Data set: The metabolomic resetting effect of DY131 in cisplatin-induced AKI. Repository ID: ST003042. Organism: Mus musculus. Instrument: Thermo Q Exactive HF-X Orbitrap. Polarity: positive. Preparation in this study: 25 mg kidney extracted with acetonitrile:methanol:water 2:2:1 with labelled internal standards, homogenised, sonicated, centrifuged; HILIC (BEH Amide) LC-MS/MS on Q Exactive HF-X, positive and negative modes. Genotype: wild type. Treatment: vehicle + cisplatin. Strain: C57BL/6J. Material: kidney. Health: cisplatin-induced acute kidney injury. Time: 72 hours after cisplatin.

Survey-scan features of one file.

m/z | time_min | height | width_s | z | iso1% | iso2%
139.1 | 7.09 | 1.2e5 | 10 | - | - | -
105.1 | 7.09 | 4.4e4 | 6 | - | - | -
269.1 | 7.10 | 2.9e5 | 4 | - | - | -
88.0 | 7.10 | 2.4e5 | 6 | - | - | -
285.0 | 7.10 | 1.6e5 | 4 | - | - | -
302.1 | 7.10 | 1.5e5 | 5 | - | - | -
178.0 | 7.10 | 1.0e5 | 6 | - | - | -
298.1 | 7.10 | 4.0e4 | 5 | - | - | -
348.2 | 7.12 | 3.2e5 | 4 | - | - | -
303.1 | 7.12 | 2.1e5 | 5 | - | - | -
260.2 | 7.12 | 1.0e5 | 5 | - | - | -
286.1 | 7.12 | 9.4e4 | 9 | - | - | -
310.2 | 7.12 | 7.0e4 | 8 | - | - | -
93.0 | 7.12 | 6.9e4 | 27 | - | - | -
402.2 | 7.12 | 5.1e4 | 6 | - | - | -
263.1 | 7.14 | 1.9e5 | 5 | - | - | -
228.0 | 7.14 | 3.8e4 | 7 | - | - | -
184.1 | 7.15 | 3.5e5 | 4 | - | - | -
292.1 | 7.15 | 3.2e5 | 4 | - | - | -
236.1 | 7.15 | 9.3e4 | 6 | - | - | -
275.1 | 7.15 | 8.9e4 | 4 | - | - | -
457.1 | 7.15 | 6.7e4 | 6 | - | - | -
357.2 | 7.15 | 4.6e4 | 6 | - | - | -
172.1 | 7.17 | 2.4e5 | 4 | - | - | -
364.2 | 7.17 | 1.3e5 | 4 | - | - | -
299.1 | 7.17 | 1.2e5 | 6 | - | - | -
73.4 | 7.17 | 1.6e4 | 6 | - | - | -
185.1 | 7.18 | 1.7e5 | 6 | - | - | -
85.0 | 7.18 | 1.6e5 | 5 | - | - | -
284.2 | 7.18 | 1.4e5 | 13 | - | - | -
378.2 | 7.18 | 1.3e5 | 4 | - | - | -
281.1 | 7.18 | 3.3e4 | 21 | - | - | -
208.2 | 7.20 | 3.0e5 | 31 | 1 | 18 | -
118.1 | 7.20 | 2.6e5 | 14 | - | - | -
141.1 | 7.20 | 1.8e5 | 156 | - | - | -
95.1 | 7.20 | 1.5e5 | 28 | - | - | -
139.1 | 7.20 | 1.3e5 | 7 | - | - | -
189.1 | 7.20 | 1.2e5 | 5 | - | - | -
492.0 | 7.20 | 7.3e4 | 3 | - | - | -
375.1 | 7.20 | 6.4e4 | 3 | - | - | -
